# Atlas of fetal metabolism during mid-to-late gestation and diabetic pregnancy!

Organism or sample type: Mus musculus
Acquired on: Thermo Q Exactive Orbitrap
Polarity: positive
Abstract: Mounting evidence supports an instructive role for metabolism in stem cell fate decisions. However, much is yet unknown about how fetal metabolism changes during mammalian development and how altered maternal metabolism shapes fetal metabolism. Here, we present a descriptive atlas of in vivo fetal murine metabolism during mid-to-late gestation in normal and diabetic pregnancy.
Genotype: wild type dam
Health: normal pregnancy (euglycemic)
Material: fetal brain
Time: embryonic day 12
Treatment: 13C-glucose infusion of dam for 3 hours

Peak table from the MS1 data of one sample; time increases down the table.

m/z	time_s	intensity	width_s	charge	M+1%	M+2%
135.075	214	6.0e4	38	-	-	-
182.056	214	4.9e4	45	-	-	-
178.053	214	3.3e4	60	-	-	-
200.092	214	2.0e4	54	-	-	-
220.138	214	1.9e4	25	-	-	-
464.205	214	1.3e4	35	-	-	-
117.070	214	1.3e4	35	-	-	-
151.086	214	1.3e4	70	-	-	-
258.108	217	2.0e5	41	1	12	-
256.165	217	1.1e5	147	-	-	-
220.156	217	9.6e4	35	-	-	-
220.084	217	8.7e4	26	1	14	-
212.130	217	7.1e4	64	-	-	-
90.055	217	7.1e4	45	-	-	-
220.132	217	3.7e4	54	-	-	-
171.076	217	3.2e4	54	-	-	-
220.097	217	2.2e4	45	-	-	-
220.072	217	2.2e4	54	-	-	-
446.069	217	1.7e4	29	-	-	-
213.159	217	1.5e4	93	-	-	-
180.044	217	1.4e4	42	-	-	-
156.065	217	1.3e4	42	-	-	-
99.056	217	1.2e4	26	-	-	-
277.094	217	1.1e4	29	-	-	-
212.060	221	9.8e4	38	-	-	-
146.081	221	9.5e4	48	1	11	17
313.175	221	5.4e4	143	-	-	-
142.086	221	5.0e4	140	-	-	-
192.086	221	3.9e4	38	-	-	-
234.982	221	3.8e4	29	-	-	-
355.172	221	3.4e4	19	-	-	-
136.044	221	3.0e4	22	-	-	-
245.095	221	2.7e4	48	-	-	-
190.014	221	2.7e4	32	-	-	-
170.039	221	2.3e4	35	-	-	-
314.091	221	2.0e4	38	-	-	-
246.144	221	1.5e4	51	-	-	-
243.137	221	1.5e4	45	-	-	-
262.143	221	1.4e4	64	-	-	-
171.088	221	1.4e4	22	-	-	-
155.045	221	1.3e4	29	-	-	-
104.059	221	1.2e4	41	-	-	-
192.167	221	1.1e4	61	-	-	-
219.136	221	9.6e3	16	-	-	-
168.032	224	1.1e5	32	-	-	-
258.169	224	1.0e5	16	-	-	-
137.059	224	4.9e4	32	-	-	-
139.050	224	3.9e4	102	-	-	-
218.102	224	3.4e4	42	-	-	-
300.120	224	2.8e4	45	-	-	-
186.076	224	2.6e4	45	-	-	-
185.059	224	2.6e4	22	-	-	-
347.149	224	2.5e4	25	-	-	-
401.101	224	2.2e4	25	-	-	-
200.164	224	2.1e4	26	-	-	-
218.224	224	2.0e4	38	-	-	-
126.022	224	2.0e4	32	-	-	-
236.112	224	1.7e4	90	-	-	-
104.099	224	1.6e4	80	-	-	-
182.102	224	1.5e4	45	-	-	-
225.134	224	1.4e4	80	-	-	-
195.096	224	1.1e4	16	-	-	-
215.139	227	1.2e5	22	-	-	-
228.268	227	3.8e4	38	-	-	-
213.052	227	2.5e4	35	-	-	-
193.133	227	2.3e4	109	-	-	-
218.051	227	1.7e4	29	-	-	-
302.305	227	1.7e4	22	-	-	-
182.048	227	1.6e4	51	-	-	-
169.086	227	1.5e4	58	-	-	-
196.016	227	1.3e4	25	-	-	-
333.176	230	4.6e4	19	-	-	-
114.034	230	4.5e4	19	-	-	-
115.087	230	4.1e4	13	-	-	-
210.134	230	3.1e4	35	-	-	-
211.996	230	2.2e4	38	-	-	-
208.064	230	1.9e4	38	-	-	-
231.116	230	1.4e4	45	-	-	-
423.083	230	1.4e4	22	-	-	-
231.124	230	1.3e4	55	-	-	-
489.170	230	1.3e4	19	-	-	-
325.153	233	5.7e4	32	-	-	-
115.063	233	4.0e4	32	-	-	-
128.071	233	3.1e4	106	-	-	-
136.079	233	3.0e4	29	-	-	-
136.048	233	3.0e4	29	-	-	-
413.122	233	2.9e4	48	-	-	-
271.274	233	2.7e4	32	-	-	-
218.174	233	2.2e4	35	-	-	-
138.055	233	1.8e4	96	-	-	-
173.092	233	1.8e4	96	-	-	-
145.069	233	1.7e4	38	-	-	-
302.138	233	1.5e4	35	-	-	-
346.160	233	1.3e4	38	-	-	-
293.258	233	1.3e4	13	-	-	-
113.060	233	1.2e4	26	-	-	-
166.028	237	1.9e5	16	1	15	-
166.079	237	1.7e5	10	-	-	-
228.232	237	1.6e5	45	1	17	-
385.196	237	1.3e5	29	1	19	-
237.086	237	9.0e4	19	1	20	-
120.066	237	8.6e4	55	-	-	-
103.054	237	6.5e4	16	-	-	-
180.032	237	5.4e4	35	-	-	-
229.154	237	5.0e4	48	-	-	-
114.099	237	4.5e4	32	-	-	-
207.113	237	4.1e4	19	-	-	-
114.079	237	4.1e4	19	-	-	-
120.095	237	3.0e4	19	-	-	-
212.136	237	2.7e4	112	-	-	-
114.062	237	2.5e4	42	-	-	-
380.190	237	2.3e4	77	-	-	-
253.093	237	1.8e4	19	-	-	-
253.263	237	1.6e4	19	-	-	-
421.137	237	1.6e4	22	-	-	-
248.064	237	1.4e4	26	-	-	-
188.068	240	1.4e5	16	-	-	-
167.083	240	1.3e5	16	-	-	-
404.217	240	1.3e5	26	1	25	-
212.177	240	1.2e5	80	-	-	-
210.050	240	9.8e4	26	1	11	27
212.086	240	7.7e4	115	-	-	-
149.060	240	7.1e4	23	-	-	-
526.217	240	6.9e4	23	1	34	-
118.065	240	5.9e4	23	-	-	-
152.037	240	5.5e4	42	-	-	-
131.049	240	5.4e4	19	-	-	-
190.086	240	4.5e4	26	-	-	-
181.052	240	4.0e4	32	-	-	-
152.057	240	3.2e4	29	-	-	-
212.075	240	3.2e4	64	-	-	-
447.357	240	2.8e4	29	-	-	-
326.145	240	2.8e4	29	-	-	-
221.148	240	2.7e4	45	-	-	-
77.038	240	2.4e4	19	-	-	-
144.081	240	2.4e4	26	-	-	-
262.193	240	2.2e4	42	-	-	-
107.049	240	2.1e4	19	-	-	-
269.149	240	2.1e4	22	-	-	-
355.092	240	2.0e4	29	-	-	-
254.123	240	1.7e4	29	-	-	-
294.154	240	1.7e4	26	-	-	-
171.172	240	1.6e4	45	-	-	-
332.169	243	1.3e5	19	-	-	-
166.107	243	1.2e5	19	1	21	-
212.084	243	1.0e5	121	-	-	-
212.104	243	8.1e4	65	-	-	-
336.191	243	3.9e4	29	-	-	-
149.081	243	3.5e4	32	-	-	-
120.046	243	3.2e4	29	-	-	-
244.063	243	3.1e4	23	-	-	-
91.054	243	2.8e4	26	-	-	-
174.076	243	2.6e4	64	-	-	-
472.181	243	2.6e4	22	-	-	-
115.058	243	2.6e4	45	-	-	-
548.295	243	2.6e4	23	-	-	-
180.102	243	2.5e4	106	-	-	-
120.076	243	2.4e4	19	-	-	-
150.076	243	2.2e4	29	-	-	-
394.188	243	2.0e4	65	-	-	-
352.123	243	2.0e4	42	-	-	-
437.169	243	1.6e4	13	-	-	-
114.070	243	1.4e4	22	-	-	-
158.065	243	1.1e4	22	-	-	-
241.154	246	1.9e5	121	1	12	-
298.114	246	1.9e5	39	1	15	-
166.095	246	1.0e5	29	-	-	-
166.096	246	6.8e4	22	-	-	-
166.101	246	5.0e4	22	-	-	-
361.138	246	4.7e4	51	1	27	-
227.138	246	4.4e4	55	-	-	-
114.035	246	3.7e4	22	-	-	-
212.108	246	3.6e4	51	-	-	-
212.116	246	3.1e4	108	-	-	-
270.154	246	2.8e4	32	-	-	-
148.133	246	2.3e4	19	-	-	-
212.078	246	2.2e4	80	-	-	-
212.071	246	2.1e4	48	-	-	-
172.110	246	1.3e4	32	-	-	-
330.059	246	1.3e4	19	-	-	-
224.128	246	1.3e4	71	-	-	-
189.073	249	1.7e5	32	-	-	-
252.124	249	5.7e4	20	-	-	-
302.159	249	4.0e4	19	-	-	-
166.117	249	3.0e4	16	-	-	-
324.128	249	2.9e4	32	-	-	-
255.134	249	2.7e4	23	-	-	-
573.172	249	2.6e4	32	-	-	-
164.037	249	2.4e4	26	-	-	-
139.098	249	2.3e4	16	-	-	-
406.133	249	2.3e4	13	-	-	-
329.084	249	2.3e4	29	-	-	-
201.123	249	1.9e4	42	-	-	-
267.133	249	1.8e4	26	-	-	-
251.128	249	1.8e4	20	-	-	-
104.043	249	1.4e4	22	-	-	-
364.091	249	1.2e4	13	-	-	-
362.085	253	1.7e5	39	-	-	-
258.080	253	8.6e4	23	-	-	-
101.060	253	3.0e4	19	-	-	-
